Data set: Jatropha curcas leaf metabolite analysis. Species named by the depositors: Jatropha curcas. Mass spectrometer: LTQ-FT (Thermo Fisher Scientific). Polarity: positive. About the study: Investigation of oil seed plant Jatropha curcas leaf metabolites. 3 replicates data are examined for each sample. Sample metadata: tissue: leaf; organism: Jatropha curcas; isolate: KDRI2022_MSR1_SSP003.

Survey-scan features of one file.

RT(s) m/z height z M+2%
1395 579.150 1.0e5 1 5
1398 309.998 3.4e4 - -
1400 349.090 3.0e4 1 -
1400 344.134 2.7e4 1 -
1400 379.039 2.1e4 - -
1401 376.038 1.2e5 - -
1409 376.038 1.6e5 1 2
1412 380.032 4.8e4 - -
1412 816.986 2.3e4 - -
1424 309.998 4.2e4 - -
1425 867.215 5.9e4 1 13
1425 867.198 2.4e4 1 -
1427 235.181 6.7e4 1 -
1436 377.042 2.4e4 - -
1438 583.166 4.0e5 1 4
1438 605.148 2.2e5 1 4
1438 583.143 6.1e4 1 -
1438 605.124 4.3e4 1 -
1438 467.119 3.1e4 1 -
1438 565.156 2.6e4 - -
1438 352.087 2.5e4 2 -
1440 605.139 2.8e4 1 -
1444 309.998 4.6e4 - -
1451 291.086 5.9e4 1 -
1455 379.039 2.3e4 - -
1462 235.181 7.8e4 - -
1462 308.001 6.2e4 - -
1464 469.354 2.2e4 - -
1472 380.032 5.1e4 - -
1472 377.042 3.7e4 1 68
1473 235.181 8.8e4 - -
1473 816.987 2.2e4 - -
1481 308.001 5.0e4 - -
1491 235.181 7.3e4 - -
1496 376.038 1.7e5 1 -
1496 235.181 1.0e5 1 -
1496 235.177 5.0e4 - -
1496 309.998 4.8e4 1 9
1497 379.039 2.4e4 - -
1504 377.042 2.7e4 - -
1513 437.144 3.5e4 1 -
1520 235.181 8.5e4 1 -
1521 376.038 1.7e5 1 -
1521 380.032 4.9e4 - -
1526 379.039 2.2e4 - -
1537 581.151 1.6e5 1 3
1537 603.133 5.2e4 1 5
1537 380.032 4.9e4 1 12
1544 235.181 1.0e5 1 -
1548 376.038 1.8e5 - -
1548 235.181 1.1e5 1 -
1561 309.998 5.0e4 - -
1563 379.039 2.5e4 - -
1572 235.181 7.2e4 1 -
1575 308.001 4.8e4 1 73
1575 788.313 2.1e4 1 10
1582 376.038 1.4e5 - -
1595 235.181 9.7e4 - -
1601 451.124 1.3e5 1 3
1601 473.106 5.0e4 1 -
1601 380.032 4.0e4 1 -
1610 235.181 7.5e4 - -
1611 622.177 4.3e4 1 -
1611 627.133 4.1e4 1 -
1611 605.151 3.9e4 1 -
1611 452.127 2.1e4 - -
1613 376.038 1.7e5 1 -
1618 309.998 5.3e4 1 -
1618 379.039 2.1e4 - -
1626 379.039 2.2e4 - -
1627 235.181 8.4e4 - -
1627 309.998 4.1e4 - -
1629 377.042 2.6e4 - -
1636 587.149 4.4e4 1 61
1638 565.156 1.3e6 1 4
1638 565.134 2.3e5 1 3
1638 584.129 1.1e5 2 -
1638 1151.286 1.1e5 1 22
1638 587.129 1.0e5 - -
1638 1129.305 8.3e4 1 18
1638 282.572 7.5e4 2 -
1638 282.578 5.3e4 2 -
1638 282.577 3.7e4 2 -
1638 282.581 2.9e4 2 -
1638 293.563 2.4e4 - -
1638 866.204 2.3e4 2 -
1639 587.138 6.3e5 1 4
1639 376.038 1.6e5 1 -
1639 587.114 8.4e4 1 4
1639 343.081 5.2e4 2 -
1639 649.108 4.1e4 1 -
1639 293.569 3.3e4 - -
1639 1173.430 2.5e4 1 23
1639 271.188 2.5e4 1 -
1641 271.188 2.1e4 1 -
1649 376.038 1.4e5 - -
1653 380.032 4.3e4 - -
1655 235.181 7.6e4 - -
1660 309.998 4.8e4 1 -
1661 376.038 1.6e5 1 -
